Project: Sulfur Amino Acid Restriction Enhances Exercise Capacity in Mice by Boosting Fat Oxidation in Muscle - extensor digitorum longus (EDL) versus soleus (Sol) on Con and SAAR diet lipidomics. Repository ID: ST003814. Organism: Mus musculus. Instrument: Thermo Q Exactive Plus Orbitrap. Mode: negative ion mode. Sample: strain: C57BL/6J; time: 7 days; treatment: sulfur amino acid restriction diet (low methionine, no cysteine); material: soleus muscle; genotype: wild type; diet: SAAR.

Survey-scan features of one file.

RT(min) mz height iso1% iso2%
7.36 343.192 8.0e4 - -
7.36 457.318 7.7e4 - -
7.36 481.317 6.8e4 - -
7.36 434.931 6.6e4 - -
7.36 222.830 5.4e4 - -
7.36 258.216 5.3e4 - -
7.36 407.281 4.5e4 - -
7.36 417.213 3.1e4 - -
7.39 345.207 1.9e5 22 -
7.39 450.359 1.2e5 - -
7.39 349.239 9.7e4 - -
7.39 553.876 6.1e4 - -
7.39 327.161 5.4e4 - -
7.39 415.307 5.3e4 - -
7.39 324.227 5.3e4 - -
7.39 475.226 4.8e4 - -
7.39 401.291 4.7e4 - -
7.39 243.087 3.9e4 - -
7.39 465.285 3.5e4 - -
7.39 354.273 3.4e4 - -
7.41 359.048 1.9e5 - -
7.41 369.128 1.3e5 - -
7.41 568.210 7.5e4 - -
7.41 527.359 6.5e4 - -
7.41 479.229 6.2e4 - -
7.41 541.190 5.9e4 - -
7.41 224.827 5.6e4 - -
7.41 585.233 4.2e4 - -
7.43 315.075 2.0e5 - -
7.43 298.046 2.0e5 - -
7.43 503.230 1.8e5 25 -
7.43 307.192 1.8e5 - -
7.43 475.175 9.4e4 - -
7.43 420.950 6.9e4 - -
7.43 219.139 6.1e4 - -
7.43 492.034 4.7e4 - -
7.43 356.253 3.9e4 - -
7.43 494.031 3.8e4 - -
7.43 205.160 3.3e4 - -
7.46 299.044 1.5e5 - -
7.46 441.322 1.4e5 - -
7.46 409.296 1.3e5 25 -
7.46 291.197 7.2e4 - -
7.46 371.125 4.4e4 - -
7.46 479.186 4.3e4 - -
7.46 401.231 4.2e4 - -
7.46 379.213 3.8e4 - -
7.48 329.176 1.8e5 - -
7.48 391.286 1.3e5 - -
7.48 396.146 1.2e5 - -
7.48 506.204 6.5e4 - -
7.48 571.349 3.6e4 - -
7.48 297.869 2.9e4 - -
7.51 232.111 1.2e5 - -
7.51 273.150 8.8e4 - -
7.51 343.156 6.1e4 - -
7.51 337.166 5.8e4 - -
7.51 341.213 5.2e4 - -
7.51 208.098 4.5e4 - -
7.51 530.334 3.0e4 - -
7.53 464.183 5.0e4 - -
7.53 446.276 4.5e4 - -
7.53 239.093 3.6e4 - -
7.53 563.305 3.5e4 - -
7.53 347.223 3.2e4 - -
7.55 343.228 1.7e5 - -
7.55 483.333 1.2e5 36 -
7.55 519.297 1.1e5 - -
7.55 210.077 1.0e5 - -
7.55 233.119 1.0e5 - -
7.55 426.322 4.7e4 - -
7.55 273.063 3.9e4 - -
7.58 231.139 1.6e5 - -
7.58 439.307 1.0e5 - -
7.58 265.181 1.0e5 - -
7.58 381.265 9.3e4 - -
7.58 281.213 8.8e4 - -
7.58 277.218 8.5e4 - -
7.58 453.323 6.7e4 - -
7.58 402.323 6.2e4 - -
7.58 351.255 6.1e4 - -
7.58 273.207 5.9e4 - -
7.58 283.080 5.7e4 - -
7.58 555.391 4.6e4 - -
7.58 817.419 4.3e4 - -
7.58 509.348 4.2e4 - -
7.58 553.375 3.5e4 - -
7.58 216.169 3.4e4 - -
7.58 310.211 3.0e4 - -
7.58 557.370 2.9e4 - -
7.58 375.218 2.8e4 - -
7.60 456.333 1.5e5 - -
7.60 371.199 1.4e5 - -
7.60 337.185 1.3e5 - -
7.60 325.002 9.9e4 - -
7.60 467.338 9.8e4 - -
7.60 423.312 7.2e4 - -
7.60 467.302 6.9e4 - -
7.60 321.220 6.1e4 - -
7.60 485.349 5.7e4 - -
7.60 451.270 4.2e4 - -
7.60 383.208 4.0e4 - -
7.60 543.320 3.9e4 - -
7.62 367.216 1.8e5 20 -
7.62 543.216 8.6e4 - -
7.62 497.349 8.0e4 - -
7.62 494.323 4.4e4 - -
7.62 491.351 4.3e4 - -
7.62 250.055 4.3e4 - -
7.62 303.160 4.1e4 - -
7.62 567.391 3.9e4 - -
7.62 515.359 3.6e4 - -
7.62 393.265 3.6e4 - -
7.62 319.156 3.4e4 - -
7.62 204.904 3.2e4 - -
7.62 357.207 2.6e4 - -
7.65 383.143 1.3e5 - -
7.65 489.191 1.1e5 - -
7.65 411.242 1.0e5 - -
7.65 433.215 7.1e4 - -
7.65 287.166 6.5e4 - -
7.65 270.208 6.3e4 - -
7.65 402.359 6.2e4 - -
7.65 405.288 5.5e4 - -
7.65 571.194 5.1e4 - -
7.65 385.308 4.1e4 - -
7.65 651.376 3.7e4 - -
7.65 243.088 3.7e4 - -
7.65 476.038 3.3e4 - -
7.65 327.145 2.8e4 - -
7.67 397.296 1.6e5 - -
7.67 410.162 1.5e5 - -
7.67 315.161 1.3e5 - -
7.67 301.145 1.0e5 - -
7.67 809.392 6.9e4 54 -
7.67 481.354 5.3e4 - -
7.67 385.140 4.7e4 - -
7.67 437.327 3.9e4 - -
7.67 285.187 3.9e4 - -
7.67 435.147 3.7e4 - -
7.67 416.375 3.4e4 - -
7.67 544.350 3.2e4 - -
7.67 220.845 2.7e4 - -
7.70 287.223 2.0e5 21 -
7.70 371.292 7.0e4 - -
7.70 222.077 6.9e4 - -
7.70 279.197 6.4e4 - -
7.70 451.152 5.8e4 - -
7.70 541.375 4.6e4 - -
7.70 478.035 4.0e4 - -
7.70 479.301 3.8e4 - -
7.70 410.072 3.6e4 - -
7.70 223.020 3.6e4 - -
7.70 352.221 3.3e4 - -
7.72 496.065 1.4e5 - -
7.72 498.062 1.3e5 - -
7.72 407.265 1.1e5 - -
7.72 316.257 8.5e4 - -
7.72 231.176 4.4e4 - -
7.72 500.059 4.2e4 - -
7.72 443.338 3.5e4 - -
7.72 480.051 3.4e4 - -
7.72 389.181 3.0e4 - -
7.74 511.365 6.4e4 - -
7.74 284.130 5.0e4 - -
7.74 405.250 3.8e4 - -
7.74 402.134 2.9e4 - -
7.77 371.281 1.0e5 - -
7.77 499.365 6.1e4 - -
7.77 513.380 4.7e4 - -
7.77 252.124 3.9e4 - -
7.79 369.301 1.8e5 25 -
7.79 478.017 1.7e5 - -
7.79 365.270 1.7e5 21 -
7.79 239.067 1.3e5 - -
7.79 477.187 1.2e5 - -
7.79 359.185 6.2e4 - -
7.79 323.259 6.1e4 - -
7.79 398.159 6.0e4 - -
7.79 350.234 5.7e4 - -
7.79 357.302 4.7e4 - -
7.79 219.892 4.2e4 - -
7.79 221.889 3.6e4 - -
7.79 215.010 3.5e4 - -
7.79 474.308 3.0e4 - -
7.79 421.296 2.5e4 - -
7.81 587.265 2.0e5 35 -
7.81 411.312 1.6e5 31 -
7.81 229.181 1.4e5 - -
7.81 379.248 1.2e5 - -
7.81 371.140 1.1e5 - -
7.81 379.286 9.2e4 - -
7.81 355.204 7.8e4 - -
7.81 520.385 5.4e4 - -
7.81 409.169 4.7e4 - -
7.81 362.237 4.6e4 - -
7.81 217.108 4.4e4 - -
7.81 285.126 4.2e4 - -
7.81 539.396 4.0e4 - -
7.81 689.415 3.9e4 - -
7.81 311.296 3.2e4 - -
7.81 514.340 3.1e4 - -
7.81 353.189 2.9e4 - -
7.81 537.380 2.9e4 - -
7.84 285.244 1.5e5 18 -
7.84 303.197 1.0e5 - -
7.84 469.354 8.5e4 - -
7.84 428.338 5.5e4 - -
7.84 371.317 5.4e4 - -
7.84 483.134 3.3e4 - -
7.84 347.223 2.7e4 - -
7.86 385.296 1.7e5 31 -
7.86 423.074 1.1e5 - -
7.86 427.210 1.1e5 - -
7.86 601.362 1.1e5 - -
7.86 506.049 1.0e5 35 97
7.86 645.389 6.5e4 - -
7.86 422.327 6.1e4 - -
7.86 564.352 5.7e4 - -
7.86 403.196 4.8e4 - -
7.86 404.150 3.9e4 - -
7.86 278.176 3.1e4 - -
7.86 438.359 2.9e4 - -
7.89 557.338 1.4e5 27 -
7.89 399.312 1.0e5 - -
7.89 503.207 7.3e4 - -
7.89 552.331 5.6e4 - -
7.89 271.219 4.6e4 - -
7.89 449.291 3.4e4 - -
7.89 384.284 3.2e4 - -
7.89 527.396 3.0e4 - -
7.89 301.130 2.9e4 - -
7.89 361.238 2.9e4 - -
7.89 223.020 2.8e4 - -
7.91 424.178 1.2e5 20 -
7.91 339.401 7.7e4 - -
7.91 267.233 5.5e4 - -
7.91 569.406 3.8e4 - -
7.91 543.317 3.3e4 - -
7.91 457.354 3.2e4 - -
7.91 269.354 2.8e4 - -
7.93 397.159 1.0e5 - -
7.93 329.213 7.9e4 - -
7.93 403.262 4.0e4 - -
7.93 364.286 3.8e4 - -
7.93 463.234 3.6e4 - -
7.93 221.852 3.4e4 - -
7.93 299.866 3.0e4 - -
7.93 228.205 2.3e4 - -
7.93 419.207 2.0e4 - -
7.96 374.291 1.2e5 - -
7.96 631.470 9.8e4 42 -
7.96 555.322 9.5e4 32 -
7.96 607.425 6.1e4 - -
7.96 236.988 3.8e4 - -
7.96 383.317 3.5e4 - -
7.96 223.207 3.4e4 - -
7.96 731.432 3.1e4 - -
7.96 406.310 2.8e4 - -
7.96 399.155 2.6e4 - -
7.96 292.164 2.5e4 - -
7.98 634.444 1.1e5 40 -
7.98 683.324 8.6e4 39 -
7.98 339.004 5.8e4 - -
7.98 393.264 3.5e4 - -
7.98 301.239 3.3e4 - -
7.98 417.322 2.8e4 - -
7.98 449.327 2.6e4 - -
8.00 313.275 1.9e5 22 -
8.00 479.313 1.3e5 - -
8.00 452.294 9.1e4 - -
8.00 483.369 7.1e4 - -
8.00 451.343 6.8e4 - -
8.00 703.408 4.2e4 - -
8.00 416.318 4.1e4 - -
8.00 454.291 3.2e4 - -
8.00 333.156 2.9e4 - -
8.00 359.172 2.8e4 - -
8.03 417.211 2.0e5 26 -
8.03 455.338 1.7e5 32 -
8.03 540.351 9.2e4 - -
8.03 602.346 8.6e4 - -
8.03 343.285 6.3e4 - -
8.03 257.240 3.5e4 - -
8.03 553.412 3.1e4 - -
8.03 465.359 3.1e4 - -
8.03 294.216 3.1e4 - -
8.03 404.105 2.8e4 - -
8.03 285.187 2.3e4 - -
8.03 572.381 2.1e4 - -
8.05 615.297 1.4e5 38 -
8.05 398.327 8.0e4 - -
8.05 414.359 6.8e4 - -
8.05 243.088 2.8e4 - -
8.05 541.411 2.5e4 - -
8.08 341.213 1.0e5 33 -
8.08 281.132 9.0e4 - -
8.08 399.216 8.1e4 - -
8.08 478.054 6.8e4 - -
8.08 480.051 6.1e4 - -
8.08 503.323 3.0e4 - -
8.08 283.129 2.9e4 - -
8.08 597.438 2.2e4 - -
8.10 293.213 1.4e5 - -
8.10 381.301 1.1e5 27 -
8.10 519.297 1.1e5 33 -
8.10 363.221 8.1e4 - -
8.10 327.161 6.5e4 - -
8.10 357.149 4.3e4 - -
8.10 488.323 4.0e4 - -
8.10 359.187 3.6e4 - -
8.10 689.429 2.9e4 - -
8.10 269.103 2.1e4 - -
8.12 497.319 1.0e5 24 -
8.12 383.245 2.2e4 - -
8.15 603.368 1.5e5 32 -
8.15 524.278 1.4e5 33 -
8.15 525.380 6.4e4 41 -
8.15 524.363 4.0e4 - -
8.15 685.371 3.5e4 - -
8.15 654.341 3.3e4 - -
8.15 713.507 2.9e4 - -
8.15 447.326 2.8e4 - -
8.15 327.291 2.7e4 - -
8.15 343.267 2.0e4 - -
8.15 223.098 2.0e4 - -
8.17 373.046 1.8e5 29 17
8.17 353.216 1.6e5 22 -
8.17 743.381 1.3e5 49 -
8.20 397.333 1.6e5 26 -
8.20 363.254 3.6e4 - -
8.20 309.146 2.6e4 - -
8.22 509.385 3.8e4 - -
8.22 397.200 3.5e4 - -
8.22 377.270 3.3e4 - -
8.22 476.039 2.3e4 - -
8.22 244.200 2.3e4 - -
8.22 478.036 2.2e4 - -
8.22 471.370 2.2e4 - -
8.22 329.270 2.2e4 - -
8.25 685.397 1.5e5 48 -
8.25 508.261 1.2e5 32 -
8.25 566.368 7.8e4 - -
8.25 424.343 7.1e4 - -
8.25 440.374 4.5e4 - -
8.25 773.391 3.8e4 - -
8.25 393.302 3.0e4 - -
8.25 748.393 3.0e4 - -
8.25 519.349 2.8e4 - -
8.25 439.273 2.3e4 - -
8.25 358.239 2.3e4 - -
8.27 552.273 1.6e5 - -
8.27 236.988 1.5e5 - -
8.27 309.244 1.3e5 18 -
8.27 395.317 1.1e5 27 -
8.27 238.985 9.8e4 - -
8.27 439.343 5.9e4 - -
8.27 413.195 4.0e4 - -
8.27 721.374 3.8e4 - -
8.27 430.390 3.8e4 - -
8.27 528.274 3.3e4 - -
8.27 688.415 3.1e4 - -
8.27 478.093 2.5e4 - -
8.27 299.114 2.4e4 - -
8.27 379.083 2.1e4 - -
8.29 339.158 1.3e5 - -
8.29 494.030 6.2e4 - -
8.29 492.034 6.0e4 - -
8.29 355.229 3.5e4 - -
8.29 591.295 3.2e4 - -
8.29 771.549 2.8e4 - -
8.29 476.096 2.2e4 - -
8.32 803.439 8.7e4 52 -
8.32 231.139 2.7e4 - -
8.32 343.192 2.7e4 - -
8.32 313.130 2.2e4 - -
8.32 269.103 2.2e4 - -
8.32 356.289 2.1e4 - -
8.32 437.291 2.1e4 - -
8.34 211.171 9.4e4 - -
8.34 355.204 5.4e4 - -
8.34 314.115 3.0e4 - -
8.34 234.150 2.6e4 - -
8.34 407.281 2.6e4 - -
8.34 328.258 2.2e4 - -
8.36 636.350 1.3e5 34 -
8.36 480.310 1.2e5 40 -
8.36 407.317 6.8e4 - -
8.36 530.302 6.7e4 - -
8.36 331.228 5.2e4 - -
8.36 718.353 3.3e4 - -
8.36 523.401 3.0e4 - -
8.36 460.101 2.0e4 - -
8.39 307.228 1.4e5 - -
8.39 541.412 4.5e4 - -
8.39 201.905 3.5e4 - -
8.39 426.322 2.5e4 - -
8.39 455.267 2.4e4 - -
8.39 331.140 2.0e4 - -
8.39 790.540 1.8e4 - -
